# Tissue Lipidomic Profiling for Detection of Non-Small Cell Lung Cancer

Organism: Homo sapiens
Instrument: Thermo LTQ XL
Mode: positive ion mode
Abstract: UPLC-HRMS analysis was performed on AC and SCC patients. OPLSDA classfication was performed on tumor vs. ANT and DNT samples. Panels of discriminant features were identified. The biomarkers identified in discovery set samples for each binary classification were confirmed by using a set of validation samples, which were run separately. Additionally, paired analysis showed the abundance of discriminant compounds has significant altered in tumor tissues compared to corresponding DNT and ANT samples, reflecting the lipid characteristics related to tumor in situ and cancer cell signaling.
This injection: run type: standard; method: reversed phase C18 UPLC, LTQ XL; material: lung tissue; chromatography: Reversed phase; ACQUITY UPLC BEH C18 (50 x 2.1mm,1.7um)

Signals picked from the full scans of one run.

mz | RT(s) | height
358.369 | 799 | 2.0e3
388.396 | 799 | 1.8e3
127.085 | 799 | 1.7e3
246.241 | 799 | 1.7e3
197.456 | 799 | 1.7e3
118.121 | 799 | 1.5e3
201.007 | 799 | 1.4e3
524.648 | 799 | 1.3e3
78.947 | 799 | 8.7e2
121.119 | 801 | 4.1e3
193.972 | 801 | 3.7e3
64.014 | 801 | 3.3e3
429.391 | 801 | 2.6e3
84.085 | 801 | 1.6e3
213.005 | 801 | 1.5e3
130.122 | 801 | 1.2e3
121.125 | 804 | 3.2e3
315.776 | 804 | 1.8e3
84.084 | 804 | 1.6e3
141.138 | 804 | 1.5e3
111.054 | 804 | 1.3e3
69.044 | 804 | 1.0e3
170.065 | 806 | 3.2e3
109.075 | 806 | 1.8e3
199.273 | 806 | 1.8e3
62.059 | 806 | 1.4e3
190.123 | 806 | 1.3e3
53.974 | 806 | 1.3e3
83.074 | 806 | 1.0e3
197.382 | 809 | 6.1e3
105.041 | 809 | 4.0e3
166.106 | 809 | 3.8e3
104.106 | 809 | 2.1e3
98.095 | 809 | 1.6e3
174.111 | 809 | 1.3e3
273.255 | 809 | 1.3e3
119.088 | 809 | 1.2e3
180.081 | 809 | 1.2e3
167.081 | 809 | 1.0e3
96.046 | 811 | 3.9e3
139.049 | 811 | 2.8e3
212.150 | 811 | 2.7e3
241.769 | 811 | 1.4e3
197.299 | 811 | 1.3e3
197.460 | 811 | 1.1e3
217.190 | 811 | 9.4e2
186.044 | 813 | 4.4e3
384.353 | 813 | 3.8e3
797.137 | 813 | 3.1e3
374.347 | 813 | 3.1e3
279.163 | 813 | 1.7e3
288.920 | 813 | 1.5e3
279.152 | 813 | 1.5e3
138.057 | 813 | 1.4e3
110.059 | 816 | 3.2e3
429.806 | 816 | 2.8e3
174.128 | 816 | 1.9e3
238.049 | 816 | 1.9e3
53.977 | 816 | 9.9e2
199.287 | 818 | 4.5e3
325.221 | 818 | 2.9e3
431.413 | 818 | 2.7e3
152.946 | 818 | 2.1e3
95.059 | 818 | 1.8e3
53.972 | 818 | 1.5e3
290.267 | 818 | 1.3e3
98.059 | 818 | 1.2e3
146.980 | 818 | 1.2e3
53.979 | 818 | 1.0e3
195.124 | 821 | 3.7e3
218.139 | 821 | 2.2e3
99.054 | 821 | 1.5e3
65.018 | 821 | 1.5e3
210.132 | 821 | 1.3e3
199.290 | 823 | 4.4e3
172.151 | 823 | 2.4e3
385.455 | 823 | 1.1e3
177.034 | 826 | 3.7e3
550.630 | 826 | 3.3e3
330.337 | 826 | 2.0e3
329.289 | 826 | 1.9e3
153.073 | 826 | 1.4e3
755.489 | 826 | 1.0e3
84.078 | 828 | 7.2e3
550.623 | 828 | 4.7e3
197.297 | 828 | 1.6e3
132.002 | 828 | 1.6e3
197.378 | 830 | 7.4e3
176.105 | 830 | 2.5e3
302.303 | 830 | 1.9e3
388.394 | 830 | 1.7e3
436.343 | 833 | 1.0e4
383.399 | 833 | 2.1e3
88.571 | 833 | 1.6e3
199.284 | 835 | 5.7e3
370.292 | 835 | 2.3e3
199.279 | 835 | 2.0e3
149.022 | 835 | 1.9e3
384.368 | 838 | 2.2e3
401.375 | 838 | 2.0e3
